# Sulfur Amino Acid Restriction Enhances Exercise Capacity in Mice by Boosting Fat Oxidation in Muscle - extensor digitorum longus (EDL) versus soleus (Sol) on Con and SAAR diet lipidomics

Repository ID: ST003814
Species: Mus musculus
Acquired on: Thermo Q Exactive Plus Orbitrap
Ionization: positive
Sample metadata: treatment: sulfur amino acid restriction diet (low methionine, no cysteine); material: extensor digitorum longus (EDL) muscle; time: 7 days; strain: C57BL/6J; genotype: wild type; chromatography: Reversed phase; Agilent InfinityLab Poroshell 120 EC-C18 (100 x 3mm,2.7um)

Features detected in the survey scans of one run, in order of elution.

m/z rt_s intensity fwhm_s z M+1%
732.546 475 6.6e5 11 1 44
351.099 475 6.4e5 8 - -
411.346 475 5.9e5 13 - -
462.342 475 4.3e5 11 - -
356.352 475 3.6e5 6 - -
386.232 475 3.5e5 6 - -
327.159 475 3.4e5 10 - -
508.436 475 3.0e5 17 - -
286.310 477 1.3e6 11 - -
409.331 477 1.1e6 15 1 32
636.386 477 8.3e5 20 1 31
380.258 477 5.6e5 13 - -
950.524 477 4.9e5 26 - -
502.292 477 4.0e5 8 - -
450.357 477 3.5e5 20 - -
355.320 477 3.0e5 7 - -
639.365 478 2.3e6 7 1 37
496.435 478 9.5e5 15 1 42
688.520 478 8.5e5 11 1 41
468.404 478 6.7e5 39 1 27
967.522 478 5.2e5 25 - -
548.275 478 3.2e5 6 - -
279.159 478 3.1e5 10 - -
350.232 478 2.8e5 8 - -
414.357 480 1.1e6 18 1 30
605.381 480 7.7e5 7 1 42
318.206 480 7.1e5 13 - -
343.203 480 6.8e5 10 - -
419.313 480 6.4e5 14 - -
444.368 480 5.9e5 22 - -
596.335 480 3.6e5 11 - -
335.258 480 3.2e5 56 - -
596.355 480 3.2e5 17 - -
704.412 480 2.9e5 14 - -
932.513 480 2.8e5 22 - -
610.371 480 2.7e5 7 - -
301.141 481 1.8e6 11 1 19
454.373 481 7.7e5 13 - -
470.420 481 5.2e5 28 - -
652.381 481 5.0e5 18 - -
642.342 481 5.0e5 11 - -
644.494 482 1.2e6 11 1 42
351.325 482 9.3e5 11 - -
356.279 482 9.0e5 11 - -
353.304 482 8.8e5 22 - -
361.234 482 5.2e5 7 - -
574.316 482 5.1e5 13 - -
668.413 482 3.8e5 20 - -
258.242 482 3.4e5 11 - -
384.274 482 3.3e5 28 - -
551.355 482 2.7e5 6 - -
934.528 484 1.8e6 36 1 58
333.315 484 7.5e5 11 - -
676.417 484 5.3e5 18 1 47
329.174 484 4.7e5 10 - -
528.426 484 4.3e5 95 - -
391.320 484 3.9e5 39 - -
345.242 484 3.6e5 24 - -
692.412 484 3.1e5 20 - -
566.477 484 3.0e5 13 - -
378.263 484 3.0e5 10 - -
363.220 484 2.7e5 8 - -
255.210 485 2.5e6 11 - -
253.216 485 1.2e6 40 1 20
390.336 485 9.7e5 11 - -
313.213 485 8.4e5 8 - -
918.534 485 6.8e5 40 - -
361.191 485 5.8e5 13 - -
376.320 485 5.5e5 18 - -
316.227 485 5.1e5 10 - -
402.336 485 4.9e5 22 - -
416.279 485 4.5e5 10 - -
708.467 485 3.2e5 7 - -
331.263 485 2.8e5 109 - -
554.287 487 1.7e6 10 1 26
600.468 487 1.7e6 11 1 33
367.320 487 1.7e6 22 1 21
399.358 487 1.4e6 10 - -
349.310 487 1.1e6 18 1 18
365.305 487 9.7e5 42 1 27
311.200 487 9.1e5 10 - -
410.347 487 7.7e5 11 - -
546.355 487 7.5e5 21 1 40
991.672 487 7.4e5 7 - -
916.518 487 5.2e5 31 1 51
377.305 487 4.4e5 26 - -
491.254 487 4.1e5 10 - -
495.988 487 2.7e5 6 - -
253.195 488 2.2e6 14 1 22
594.376 488 8.1e5 20 1 40
485.338 488 7.8e5 10 - -
265.195 488 7.2e5 10 - -
484.399 488 6.4e5 65 - -
384.347 488 6.3e5 21 - -
467.373 488 4.9e5 14 - -
305.212 488 4.9e5 11 - -
279.174 488 4.8e5 8 - -
398.305 488 4.0e5 11 - -
507.329 488 3.9e5 13 - -
702.399 488 3.6e5 10 - -
